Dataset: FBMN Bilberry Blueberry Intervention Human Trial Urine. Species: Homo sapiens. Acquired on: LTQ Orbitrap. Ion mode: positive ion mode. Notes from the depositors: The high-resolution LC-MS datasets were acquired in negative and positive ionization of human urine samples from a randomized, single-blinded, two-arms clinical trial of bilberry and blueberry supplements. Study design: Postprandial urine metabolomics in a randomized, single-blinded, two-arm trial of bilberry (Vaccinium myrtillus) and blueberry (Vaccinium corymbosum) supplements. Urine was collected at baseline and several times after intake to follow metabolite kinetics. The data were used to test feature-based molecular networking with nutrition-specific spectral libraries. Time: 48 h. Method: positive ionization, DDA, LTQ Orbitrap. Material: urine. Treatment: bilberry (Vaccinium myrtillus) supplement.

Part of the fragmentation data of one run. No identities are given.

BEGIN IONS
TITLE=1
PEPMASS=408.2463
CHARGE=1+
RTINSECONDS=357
143.035 15
156.981 10
191.769 18
191.808 10
191.829 16
191.847 10
191.880 18
191.934 10
191.954 12
191.977 14
192.001 13
192.060 10
249.124 12
249.159 26
262.777 14
277.118 100
277.154 78
307.684 9
317.157 9
341.343 9
341.396 50
343.218 19
END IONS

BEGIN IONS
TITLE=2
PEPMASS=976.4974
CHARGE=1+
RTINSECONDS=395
262.796 11
307.694 14
317.322 8
323.058 7
339.204 8
342.128 19
343.233 12
348.903 8
467.177 29
524.236 11
542.244 16
572.161 31
621.689 7
672.735 25
680.323 11
698.340 12
707.323 100
783.424 15
793.418 22
811.418 55
820.226 7
854.708 46
END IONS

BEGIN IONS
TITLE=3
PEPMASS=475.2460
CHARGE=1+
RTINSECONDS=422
143.043 5
164.037 7
169.122 8
191.780 5
191.915 4
191.932 3
191.950 5
192.009 3
192.029 3
192.069 4
192.149 3
253.143 100
262.772 3
298.201 39
307.701 4
314.232 14
341.312 3
343.211 4
346.205 10
348.934 3
467.147 10
467.295 3
END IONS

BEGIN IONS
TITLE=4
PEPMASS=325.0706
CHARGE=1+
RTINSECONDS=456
92.003 13
92.013 14
92.022 15
92.028 11
92.047 16
92.061 23
92.067 15
92.105 11
122.026 21
143.042 17
164.037 60
191.778 16
191.930 11
191.945 14
192.005 11
192.023 18
192.044 14
192.083 12
192.140 15
192.217 12
196.028 100
262.781 17
END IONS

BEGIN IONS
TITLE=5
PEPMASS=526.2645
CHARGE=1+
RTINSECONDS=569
143.028 8
191.860 6
191.884 8
191.905 5
191.921 7
191.974 7
191.994 5
192.034 7
192.112 9
192.141 5
262.777 8
307.668 6
317.168 4
317.255 4
317.345 4
341.407 8
343.219 8
348.939 6
463.231 100
467.004 5
467.157 18
474.935 7
END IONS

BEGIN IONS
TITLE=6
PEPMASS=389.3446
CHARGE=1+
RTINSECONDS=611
143.032 11
191.820 6
191.847 11
191.865 7
191.877 8
191.895 6
191.903 7
191.926 13
191.983 8
192.010 8
192.017 8
192.027 8
192.058 8
192.096 7
192.137 6
192.168 7
262.783 11
307.675 7
327.252 100
331.704 6
343.232 13
353.198 8
END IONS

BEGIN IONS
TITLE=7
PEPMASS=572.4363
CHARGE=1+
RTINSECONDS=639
168.184 4
191.779 8
191.921 4
191.945 9
191.975 4
192.024 6
192.076 6
192.091 7
192.109 4
192.128 5
192.172 6
192.246 4
262.784 6
273.241 4
307.700 5
341.376 4
343.227 6
415.253 9
467.168 16
467.355 4
474.936 5
555.409 100
END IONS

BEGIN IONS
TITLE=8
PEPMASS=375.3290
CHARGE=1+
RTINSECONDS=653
91.953 12
91.963 10
91.980 7
91.989 13
92.018 12
92.043 13
92.063 9
92.088 9
92.114 8
191.770 9
191.857 10
191.894 12
191.917 7
191.970 9
191.991 8
192.012 11
192.090 9
192.167 8
211.205 19
313.236 100
341.354 7
343.224 8
END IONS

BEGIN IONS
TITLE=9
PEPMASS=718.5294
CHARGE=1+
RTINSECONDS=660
191.770 14
191.871 7
191.892 8
191.977 11
192.034 8
192.067 5
192.085 11
192.143 6
192.163 8
262.779 8
287.260 6
307.684 8
343.222 10
353.209 6
467.100 6
467.162 20
474.938 7
547.334 10
572.144 24
622.012 7
672.706 19
701.503 100
END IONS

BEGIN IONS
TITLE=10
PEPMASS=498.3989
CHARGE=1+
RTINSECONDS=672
143.028 11
156.974 5
191.932 7
191.950 13
191.975 5
192.032 11
192.097 10
192.175 7
243.232 5
262.783 10
307.669 7
317.261 5
317.377 7
341.327 7
343.224 8
348.912 6
353.190 5
383.820 5
467.166 18
469.562 5
474.911 10
481.372 100
END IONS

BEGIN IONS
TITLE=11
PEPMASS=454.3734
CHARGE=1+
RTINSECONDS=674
143.025 18
156.969 10
168.178 9
191.876 11
191.896 15
191.935 11
191.953 10
191.977 16
192.009 10
192.033 8
192.052 10
192.087 16
192.166 14
192.244 9
262.778 17
317.159 8
341.407 9
343.220 14
348.884 9
353.182 9
378.041 8
437.346 100
END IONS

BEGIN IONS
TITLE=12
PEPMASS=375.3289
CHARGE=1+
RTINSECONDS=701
91.932 10
91.957 24
91.972 18
91.994 11
92.008 18
92.026 10
92.053 17
92.079 13
92.091 11
143.036 15
191.772 12
191.821 12
191.842 18
191.921 17
192.033 18
192.110 18
211.204 19
307.688 10
313.237 100
317.244 10
343.230 15
348.938 10
END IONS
